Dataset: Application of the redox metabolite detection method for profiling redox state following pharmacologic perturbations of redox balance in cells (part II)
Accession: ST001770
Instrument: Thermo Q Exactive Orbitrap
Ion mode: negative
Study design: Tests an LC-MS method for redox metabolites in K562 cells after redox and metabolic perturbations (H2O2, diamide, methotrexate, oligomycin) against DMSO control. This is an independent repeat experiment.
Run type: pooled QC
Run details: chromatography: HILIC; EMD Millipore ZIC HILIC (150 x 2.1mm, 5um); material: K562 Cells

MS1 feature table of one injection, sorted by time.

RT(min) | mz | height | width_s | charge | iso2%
6.96 | 458.903 | 1.4e5 | 23 | 1 | 59
6.96 | 325.042 | 1.0e5 | 8 | - | -
6.96 | 127.004 | 7.2e4 | 93 | - | -
6.99 | 304.068 | 2.1e5 | 12 | 1 | -
6.99 | 95.980 | 9.5e4 | 106 | - | -
7.03 | 130.087 | 7.2e5 | 67 | - | -
7.03 | 173.057 | 1.7e5 | 13 | - | -
7.03 | 213.002 | 1.5e5 | 24 | - | -
7.03 | 152.023 | 6.9e4 | 13 | - | -
7.03 | 252.995 | 5.8e4 | 22 | - | -
7.05 | 525.046 | 6.2e4 | 18 | - | -
7.07 | 115.004 | 5.2e5 | 15 | - | -
7.07 | 187.098 | 3.0e5 | 17 | - | -
7.07 | 405.030 | 1.9e5 | 13 | 1 | -
7.07 | 387.019 | 1.1e5 | 21 | - | -
7.07 | 343.029 | 8.9e4 | 19 | - | -
7.07 | 348.980 | 7.0e4 | 25 | - | -
7.07 | 191.013 | 5.9e4 | 17 | - | -
7.10 | 206.047 | 6.0e4 | 39 | - | -
7.12 | 289.029 | 9.9e5 | 15 | - | -
7.14 | 100.986 | 3.4e5 | 52 | - | -
7.14 | 355.001 | 1.8e5 | 16 | - | -
7.14 | 245.039 | 1.4e5 | 19 | - | -
7.14 | 233.031 | 1.3e5 | 16 | - | -
7.14 | 369.008 | 1.1e5 | 25 | - | -
7.14 | 177.092 | 1.0e5 | 89 | - | -
7.14 | 167.058 | 8.4e4 | 65 | - | -
7.16 | 242.028 | 1.1e6 | 16 | 1 | 6
7.17 | 784.155 | 3.0e5 | 19 | 1 | 10
7.17 | 194.991 | 1.7e5 | 48 | - | -
7.17 | 290.033 | 1.5e5 | 14 | - | -
7.17 | 122.968 | 1.3e5 | 41 | - | -
7.17 | 294.994 | 9.5e4 | 26 | - | -
7.21 | 101.024 | 5.1e5 | 76 | - | -
7.21 | 120.070 | 4.0e5 | 13 | - | -
7.21 | 365.037 | 3.5e5 | 64 | 1 | -
7.21 | 80.965 | 2.5e5 | 121 | - | -
7.21 | 208.986 | 2.0e5 | 19 | - | -
7.21 | 115.053 | 1.5e5 | 11 | - | -
7.21 | 373.023 | 8.5e4 | 13 | - | -
7.21 | 238.128 | 7.9e4 | 74 | - | -
7.21 | 260.013 | 7.3e4 | 10 | - | -
7.21 | 155.001 | 6.6e4 | 43 | - | -
7.21 | 92.022 | 6.1e4 | 100 | - | -
7.23 | 429.152 | 1.9e5 | 27 | - | -
7.23 | 288.073 | 8.2e4 | 7 | - | -
7.25 | 347.026 | 1.1e6 | 68 | 1 | 3
7.25 | 166.055 | 1.0e6 | 41 | - | -
7.25 | 112.988 | 4.7e5 | 13 | - | -
7.25 | 114.052 | 2.4e5 | 13 | - | -
7.25 | 114.053 | 2.2e5 | 11 | - | -
7.25 | 391.572 | 1.4e5 | 17 | 2 | -
7.25 | 411.142 | 1.2e5 | 18 | 1 | -
7.25 | 187.109 | 1.1e5 | 13 | - | -
7.25 | 114.062 | 1.0e5 | 13 | - | -
7.25 | 177.041 | 1.0e5 | 37 | - | -
7.25 | 226.072 | 8.2e4 | 9 | - | -
7.25 | 124.988 | 7.6e4 | 32 | - | -
7.25 | 137.987 | 7.3e4 | 24 | - | -
7.25 | 228.000 | 6.9e4 | 22 | - | -
7.28 | 74.991 | 1.0e5 | 113 | - | -
7.28 | 235.171 | 1.0e5 | 117 | - | -
7.28 | 308.013 | 9.2e4 | 9 | - | -
7.28 | 398.048 | 7.5e4 | 9 | - | -
7.28 | 356.037 | 7.5e4 | 12 | - | -
7.28 | 154.088 | 7.1e4 | 76 | - | -
7.28 | 166.044 | 5.7e4 | 26 | - | -
7.30 | 338.026 | 9.2e4 | 11 | - | -
7.32 | 111.009 | 9.9e5 | 50 | - | -
7.32 | 573.117 | 4.4e5 | 15 | - | -
7.32 | 286.054 | 2.2e5 | 16 | 2 | -
7.32 | 384.051 | 1.4e5 | 63 | - | -
7.32 | 265.057 | 1.2e5 | 15 | - | -
7.32 | 157.051 | 9.3e4 | 19 | - | -
7.32 | 303.036 | 8.2e4 | 16 | - | -
7.35 | 179.056 | 9.8e5 | 9 | 1 | -
7.35 | 99.009 | 8.5e5 | 43 | - | -
7.35 | 376.066 | 2.9e5 | 21 | 1 | -
7.35 | 275.041 | 2.7e5 | 15 | 1 | -
7.35 | 180.074 | 1.2e5 | 15 | - | -
7.35 | 355.053 | 1.2e5 | 17 | - | -
7.35 | 350.089 | 9.1e4 | 14 | - | -
7.35 | 427.087 | 8.1e4 | 18 | - | -
7.35 | 575.113 | 7.2e4 | 9 | 1 | -
7.35 | 438.090 | 6.5e4 | 12 | - | -
7.37 | 342.095 | 7.6e4 | 12 | - | -
7.39 | 351.075 | 7.6e5 | 11 | 1 | 4
7.39 | 372.095 | 6.6e5 | 13 | 1 | -
7.39 | 168.078 | 4.4e5 | 15 | - | -
7.39 | 171.030 | 4.0e5 | 19 | 1 | -
7.39 | 246.062 | 3.7e5 | 16 | 1 | -
7.39 | 229.959 | 3.6e5 | 14 | - | -
7.39 | 391.155 | 3.1e5 | 15 | 1 | 57
7.39 | 163.040 | 2.5e5 | 15 | - | -
7.39 | 185.969 | 2.3e5 | 15 | - | -
7.39 | 350.959 | 2.2e5 | 14 | 1 | -
7.39 | 350.078 | 1.9e5 | 10 | - | -
7.39 | 370.946 | 1.8e5 | 13 | - | -
7.39 | 311.116 | 1.8e5 | 7 | 1 | -
7.39 | 332.076 | 1.8e5 | 19 | - | -
7.39 | 574.120 | 1.3e5 | 16 | - | -
7.39 | 215.020 | 1.2e5 | 15 | - | -
7.39 | 300.026 | 1.1e5 | 15 | - | -
7.39 | 574.002 | 1.0e5 | 9 | 1 | -
7.39 | 236.024 | 1.0e5 | 14 | - | -
7.39 | 421.116 | 1.0e5 | 10 | 1 | -
7.39 | 320.076 | 8.5e4 | 16 | - | -
7.39 | 371.110 | 8.3e4 | 14 | - | -
7.39 | 292.083 | 7.7e4 | 13 | - | -
7.39 | 594.212 | 7.2e4 | 13 | - | -
7.39 | 105.046 | 6.6e4 | 45 | - | -
7.39 | 369.085 | 6.5e4 | 10 | - | -
7.39 | 361.141 | 6.4e4 | 7 | - | -
7.39 | 310.120 | 6.3e4 | 6 | - | -
7.39 | 243.051 | 5.9e4 | 16 | - | -
7.39 | 127.077 | 5.9e4 | 39 | - | -
7.39 | 595.118 | 5.8e4 | 13 | 1 | -
7.41 | 405.105 | 5.1e5 | 15 | 1 | 1
7.41 | 586.180 | 3.0e5 | 11 | 1 | -
7.41 | 302.065 | 6.9e4 | 17 | - | -
7.43 | 190.094 | 1.1e6 | 15 | - | -
7.43 | 354.084 | 9.0e5 | 13 | 1 | 1
7.43 | 204.088 | 3.9e5 | 13 | - | -
7.43 | 186.087 | 3.4e5 | 15 | - | -
7.43 | 394.077 | 2.4e5 | 15 | 1 | -
7.43 | 399.098 | 1.3e5 | 11 | 1 | -
7.43 | 344.987 | 1.1e5 | 13 | - | -
7.43 | 392.061 | 1.1e5 | 16 | - | -
7.43 | 332.136 | 1.1e5 | 11 | 1 | -
7.43 | 608.162 | 8.3e4 | 12 | - | -
7.43 | 181.064 | 8.3e4 | 13 | - | -
7.43 | 119.050 | 7.5e4 | 15 | - | -
7.43 | 421.080 | 7.4e4 | 12 | - | -
7.43 | 112.012 | 6.8e4 | 89 | - | -
7.43 | 144.111 | 6.7e4 | 78 | - | -
7.43 | 174.041 | 6.4e4 | 26 | - | -
7.43 | 159.030 | 6.4e4 | 15 | - | -
7.43 | 201.041 | 6.2e4 | 17 | - | -
7.43 | 389.143 | 6.1e4 | 11 | - | -
7.43 | 199.991 | 6.0e4 | 58 | - | -
7.45 | 349.967 | 1.7e5 | 16 | - | -
7.46 | 265.074 | 5.5e5 | 9 | 1 | -
7.46 | 242.041 | 2.5e5 | 22 | - | -
7.46 | 264.077 | 1.4e5 | 9 | - | -
7.46 | 189.077 | 1.2e5 | 17 | - | -
7.46 | 300.040 | 9.1e4 | 24 | - | -
7.46 | 360.105 | 8.3e4 | 13 | - | -
7.46 | 218.023 | 8.3e4 | 17 | - | -
7.46 | 293.052 | 7.7e4 | 15 | - | -
7.46 | 212.076 | 7.6e4 | 22 | - | -
7.46 | 380.048 | 7.1e4 | 34 | - | -
7.46 | 597.133 | 6.9e4 | 13 | - | -
7.46 | 189.091 | 6.6e4 | 11 | - | -
7.46 | 820.576 | 6.3e4 | 20 | - | -
7.46 | 169.087 | 5.7e4 | 17 | - | -
7.50 | 219.032 | 4.7e5 | 11 | 1 | -
7.50 | 158.003 | 2.1e5 | 13 | - | -
7.50 | 218.036 | 1.5e5 | 9 | - | -
7.50 | 374.997 | 1.3e5 | 15 | - | -
7.50 | 305.033 | 1.2e5 | 12 | - | -
7.50 | 253.002 | 8.1e4 | 7 | - | -
7.52 | 393.093 | 9.4e4 | 14 | - | -
7.53 | 149.046 | 1.1e6 | 15 | 1 | -
7.53 | 297.047 | 5.9e5 | 14 | 1 | 4
7.53 | 212.024 | 1.6e5 | 15 | - | -
7.53 | 279.036 | 1.6e5 | 12 | 1 | -
7.55 | 341.073 | 2.3e5 | 13 | - | -
7.57 | 112.988 | 3.9e5 | 9 | - | -
7.61 | 91.022 | 9.4e5 | 24 | - | -
7.61 | 323.063 | 1.4e5 | 25 | 1 | -
7.61 | 188.940 | 7.2e4 | 17 | - | -
7.61 | 222.044 | 7.2e4 | 11 | - | -
7.61 | 387.019 | 6.9e4 | 23 | - | -
7.68 | 90.971 | 1.8e5 | 111 | - | -
7.68 | 283.069 | 1.2e5 | 14 | - | -
7.68 | 293.069 | 1.1e5 | 14 | - | -
7.68 | 341.173 | 6.8e4 | 12 | - | -
7.72 | 111.009 | 9.4e5 | 7 | - | -
7.72 | 259.005 | 4.6e5 | 11 | 1 | 5
7.72 | 222.099 | 2.4e5 | 11 | - | -
7.75 | 233.030 | 1.4e5 | 16 | - | -
7.75 | 227.079 | 6.0e4 | 10 | - | -
7.79 | 383.048 | 8.8e5 | 80 | - | -
7.79 | 112.988 | 4.8e5 | 17 | - | -
7.79 | 295.886 | 9.4e4 | 45 | - | -
7.79 | 378.086 | 6.3e4 | 15 | 1 | -
7.79 | 172.025 | 5.9e4 | 67 | - | -
7.79 | 270.008 | 5.9e4 | 10 | - | -
7.82 | 130.015 | 9.6e5 | 17 | - | -
7.82 | 226.997 | 9.3e5 | 18 | 1 | 34
7.82 | 403.556 | 9.2e5 | 14 | 2 | -
7.82 | 808.124 | 7.7e5 | 15 | 1 | 10
7.82 | 117.019 | 7.4e5 | 48 | - | -
7.82 | 379.070 | 3.9e5 | 20 | 1 | -
7.82 | 100.986 | 2.9e5 | 61 | - | -
7.82 | 132.030 | 2.4e5 | 15 | - | -
7.82 | 162.041 | 2.1e5 | 52 | - | -
7.82 | 364.053 | 1.9e5 | 38 | 1 | -
7.82 | 257.031 | 1.6e5 | 11 | - | -
7.82 | 112.052 | 1.4e5 | 111 | - | -
